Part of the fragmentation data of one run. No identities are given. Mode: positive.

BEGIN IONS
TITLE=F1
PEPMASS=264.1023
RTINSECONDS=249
264.103 100
245.130 6
219.093 13
169.057 9
160.052 5
138.059 9
120.082 7
91.055 9
70.066 7
END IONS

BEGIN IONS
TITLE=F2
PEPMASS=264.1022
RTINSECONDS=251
264.103 100
245.128 6
219.092 13
199.065 6
169.056 5
138.057 5
120.081 9
91.055 7
70.065 5
END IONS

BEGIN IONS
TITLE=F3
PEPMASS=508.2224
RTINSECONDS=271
267.110 100
264.102 42
END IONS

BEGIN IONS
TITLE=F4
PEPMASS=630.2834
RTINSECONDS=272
386.665 11
386.162 26
265.106 7
264.102 100
END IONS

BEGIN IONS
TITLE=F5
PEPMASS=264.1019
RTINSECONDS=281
264.102 100
262.166 6
199.064 9
160.051 7
151.046 7
136.060 8
120.082 9
91.055 7
END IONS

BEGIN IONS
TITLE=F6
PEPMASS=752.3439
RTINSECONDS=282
508.724 9
508.223 14
386.665 6
386.163 11
265.104 6
264.102 100
END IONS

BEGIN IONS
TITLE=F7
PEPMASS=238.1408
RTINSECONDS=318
238.140 100
164.034 13
136.040 6
108.045 4
END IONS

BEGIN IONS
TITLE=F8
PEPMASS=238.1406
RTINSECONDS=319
238.138 100
196.088 4
164.035 4
END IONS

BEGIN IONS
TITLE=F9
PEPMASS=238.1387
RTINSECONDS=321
238.135 100
236.139 6
197.095 5
196.086 6
151.122 3
END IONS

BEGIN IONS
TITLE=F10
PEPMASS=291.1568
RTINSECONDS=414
291.156 100
289.154 5
131.081 8
END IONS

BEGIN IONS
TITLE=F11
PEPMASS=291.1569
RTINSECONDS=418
291.157 100
130.086 5
105.034 7
END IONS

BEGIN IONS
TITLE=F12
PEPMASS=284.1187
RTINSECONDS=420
284.119 100
167.061 4
153.997 4
111.016 10
END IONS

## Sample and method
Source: Burkholderia
MS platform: impact
This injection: extract: ethyl acetate; time: 48 h; medium: LB
Project: Burkholderia trimethoprim LB
Tags: Burkholderia, Trimethoprim
